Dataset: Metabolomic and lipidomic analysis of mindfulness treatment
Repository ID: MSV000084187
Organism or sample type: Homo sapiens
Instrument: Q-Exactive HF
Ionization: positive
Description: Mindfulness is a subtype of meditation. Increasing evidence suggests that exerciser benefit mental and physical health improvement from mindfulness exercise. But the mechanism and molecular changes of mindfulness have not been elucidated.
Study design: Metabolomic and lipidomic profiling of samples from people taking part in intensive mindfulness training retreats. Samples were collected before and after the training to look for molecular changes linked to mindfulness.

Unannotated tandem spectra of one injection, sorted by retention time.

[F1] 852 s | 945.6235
809.649 [100.0]
626.584 [79.0]
86.097 [27.4]
750.575 [22.4]
146.981 [22.0]
206.978 [10.9]
184.073 [10.1]

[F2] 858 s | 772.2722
239.094 [100.0]
225.042 [82.6]
221.084 [76.8]
295.102 [54.2]
299.061 [51.1]
149.045 [49.6]
167.055 [47.5]
369.121 [45.9]
73.047 [35.6]
91.058 [35.0]
281.051 [13.2]
227.022 [11.8]
283.030 [6.6]
313.113 [5.8]

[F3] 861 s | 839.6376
839.639 [100.0]
86.097 [76.1]
184.073 [67.1]
162.955 [34.3]
780.564 [33.0]
125.000 [4.5]
71.073 [4.5]
146.982 [3.3]
681.508 [3.0]
402.737 [2.9]
427.098 [2.7]
86.912 [2.4]

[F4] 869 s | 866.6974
184.073 [100.0]
86.097 [19.2]
866.693 [13.5]
125.000 [8.5]
146.981 [3.2]
60.081 [2.7]

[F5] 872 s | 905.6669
184.073 [100.0]
654.615 [71.7]
837.680 [67.1]
86.097 [41.7]
146.981 [22.9]
778.606 [14.8]
125.000 [10.9]
185.076 [10.3]
71.073 [4.5]
614.619 [2.5]
104.107 [2.2]
392.387 [2.1]

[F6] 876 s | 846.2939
239.094 [100.0]
225.042 [78.6]
221.084 [69.2]
295.102 [52.0]
167.055 [46.6]
299.061 [45.9]
369.121 [45.0]
149.045 [40.3]
91.058 [37.7]
73.047 [33.5]
227.022 [13.0]
184.073 [11.0]
281.050 [10.5]
313.112 [6.0]

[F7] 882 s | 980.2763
299.061 [100.0]
429.088 [69.9]
73.047 [64.8]
91.058 [56.7]
239.094 [50.9]
355.069 [50.3]
503.107 [46.1]
149.045 [42.9]
225.042 [40.1]
167.055 [38.3]
359.028 [34.2]
221.084 [32.7]
281.050 [25.6]
285.009 [24.2]

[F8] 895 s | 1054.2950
355.069 [100.0]
299.061 [99.7]
91.058 [68.4]
239.094 [66.5]
73.047 [52.4]
225.042 [51.8]
167.055 [47.7]
149.045 [41.1]
285.009 [39.2]
221.084 [37.8]
429.088 [36.3]
359.028 [34.7]
503.106 [27.6]
281.050 [23.1]

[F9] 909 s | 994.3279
239.094 [100.0]
225.042 [71.6]
221.084 [67.8]
295.102 [53.1]
299.061 [40.2]
369.121 [40.0]
167.055 [35.0]
149.045 [34.3]
91.058 [25.9]
73.047 [22.3]
281.050 [10.9]
227.021 [10.5]
313.112 [5.6]
285.009 [5.4]

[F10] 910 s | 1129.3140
299.061 [100.0]
355.069 [98.0]
239.094 [79.8]
91.058 [79.0]
429.088 [64.4]
225.042 [64.2]
167.055 [56.3]
359.028 [53.3]
149.045 [50.0]
356.070 [45.5]
221.084 [43.4]
285.009 [38.0]
430.088 [37.3]
300.061 [31.9]

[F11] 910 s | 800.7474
264.268 [100.0]
502.497 [20.6]
782.736 [17.1]
82.066 [7.3]
280.263 [5.7]
184.073 [4.9]
93.070 [3.4]
95.086 [3.2]
81.070 [2.8]
236.236 [2.6]
121.101 [2.4]
79.055 [2.4]
69.070 [2.3]
67.055 [2.2]

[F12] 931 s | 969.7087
901.724 [100.0]
282.278 [20.1]
969.711 [15.1]
95.086 [9.7]
310.312 [8.6]
621.479 [5.0]
81.070 [4.5]
67.055 [4.3]
283.281 [3.9]
184.072 [3.6]
89.071 [2.9]
395.171 [2.3]
599.496 [2.1]
107.987 [2.0]

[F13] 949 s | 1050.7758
195.036 [100.0]
184.073 [81.6]
116.968 [69.0]
196.039 [10.9]
86.097 [10.9]
125.000 [9.5]
185.077 [3.3]
134.978 [2.7]

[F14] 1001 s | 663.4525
495.265 [100.0]
439.202 [56.4]
327.077 [44.4]
383.140 [44.4]
607.389 [39.6]
663.451 [34.3]
551.330 [25.6]
57.071 [10.3]
317.337 [2.2]

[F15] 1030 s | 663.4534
495.265 [100.0]
439.201 [57.5]
327.076 [54.5]
607.390 [47.5]
383.139 [44.1]
663.454 [33.7]
551.331 [33.7]
57.071 [18.0]
495.189 [6.3]
81.070 [3.5]
111.052 [3.5]
391.830 [3.5]
155.178 [3.0]

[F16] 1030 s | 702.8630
226.951 [100.0]
90.977 [90.7]
158.964 [63.9]
362.924 [34.4]
430.914 [31.1]
294.938 [6.1]
255.804 [3.6]
183.828 [3.1]

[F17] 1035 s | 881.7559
881.752 [100.0]
580.541 [19.7]
95.086 [19.3]
608.564 [12.3]
81.070 [10.3]
67.055 [8.4]
71.086 [8.1]
109.101 [7.5]
85.101 [6.3]
97.102 [6.2]
653.390 [6.0]
83.086 [5.9]
613.691 [5.9]
185.057 [5.5]

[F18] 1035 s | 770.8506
226.951 [100.0]
90.977 [70.5]
158.964 [61.5]
362.925 [35.3]
430.914 [25.0]
184.073 [11.5]
647.520 [6.5]
613.075 [6.2]
499.580 [6.1]
209.054 [6.1]

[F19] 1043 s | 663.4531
495.265 [100.0]
439.203 [49.4]
383.140 [46.8]
327.078 [44.7]
607.391 [41.2]
663.454 [31.8]
551.327 [28.4]
57.070 [19.2]
95.086 [6.2]
71.086 [5.7]
323.160 [4.0]
286.323 [3.8]
81.071 [3.7]
74.880 [3.1]

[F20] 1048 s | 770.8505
226.951 [100.0]
90.977 [73.1]
158.964 [57.5]
430.914 [38.8]
362.925 [26.2]
184.072 [21.6]
275.857 [6.5]
86.976 [6.1]
294.940 [5.8]
82.018 [5.4]
421.476 [5.2]
275.191 [5.2]
114.937 [5.1]

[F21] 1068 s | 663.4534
495.265 [100.0]
327.077 [50.2]
439.203 [47.5]
383.140 [44.2]
607.391 [40.0]
663.451 [34.6]
551.327 [27.5]
57.071 [15.7]
287.269 [3.1]
606.002 [3.0]
147.117 [2.9]
341.053 [2.8]
185.045 [2.6]

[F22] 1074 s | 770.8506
226.951 [100.0]
90.977 [88.5]
158.964 [68.8]
430.911 [40.9]
362.926 [28.5]
184.073 [11.7]
726.335 [6.3]
498.896 [6.2]
619.873 [5.6]
166.936 [4.8]

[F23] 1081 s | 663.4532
495.265 [100.0]
439.202 [55.5]
327.078 [50.1]
607.389 [45.0]
383.141 [44.1]
663.450 [35.2]
551.329 [28.1]
57.070 [18.1]
323.160 [3.8]
326.740 [3.5]
486.165 [3.3]
119.119 [2.7]

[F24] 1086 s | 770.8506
226.951 [100.0]
90.977 [83.4]
158.964 [70.4]
430.911 [31.3]
207.264 [27.4]
362.926 [11.4]
184.073 [10.8]
430.970 [5.3]
53.981 [5.1]
111.989 [4.6]

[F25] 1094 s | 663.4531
495.265 [100.0]
439.203 [60.1]
327.077 [46.4]
607.392 [42.1]
383.140 [39.4]
663.452 [29.1]
551.328 [26.9]
57.071 [17.2]
323.160 [3.2]
255.031 [3.2]
88.126 [2.8]
57.906 [2.7]
253.165 [2.6]

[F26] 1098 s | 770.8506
226.951 [100.0]
90.977 [77.1]
158.963 [52.0]
430.912 [38.6]
362.925 [30.4]
208.931 [24.1]
184.073 [7.2]
636.358 [5.8]
142.175 [5.6]
498.897 [5.6]
191.113 [5.1]
101.055 [4.9]

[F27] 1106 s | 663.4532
495.265 [100.0]
439.202 [50.8]
607.390 [42.9]
383.140 [41.9]
327.076 [39.1]
663.455 [32.5]
551.329 [24.3]
57.071 [13.4]
107.964 [3.3]
143.037 [3.0]
87.115 [2.8]

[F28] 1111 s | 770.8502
226.951 [100.0]
90.977 [66.0]
158.964 [53.9]
430.913 [25.6]
362.925 [18.3]
207.262 [11.9]
184.072 [6.8]
498.902 [5.9]
489.013 [4.7]
296.298 [4.7]
216.922 [4.4]
112.894 [4.2]
515.918 [4.2]
645.251 [4.0]

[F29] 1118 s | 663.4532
495.265 [100.0]
439.202 [54.7]
383.140 [51.4]
327.077 [42.5]
607.391 [33.8]
551.324 [27.2]
663.448 [27.0]
57.070 [10.3]
251.046 [4.4]
254.729 [2.5]
82.117 [2.2]

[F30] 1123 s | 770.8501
226.951 [100.0]
90.977 [81.2]
158.963 [58.8]
430.913 [32.3]
362.927 [18.2]
81.071 [5.4]
236.261 [5.1]
457.045 [4.5]
259.009 [4.5]
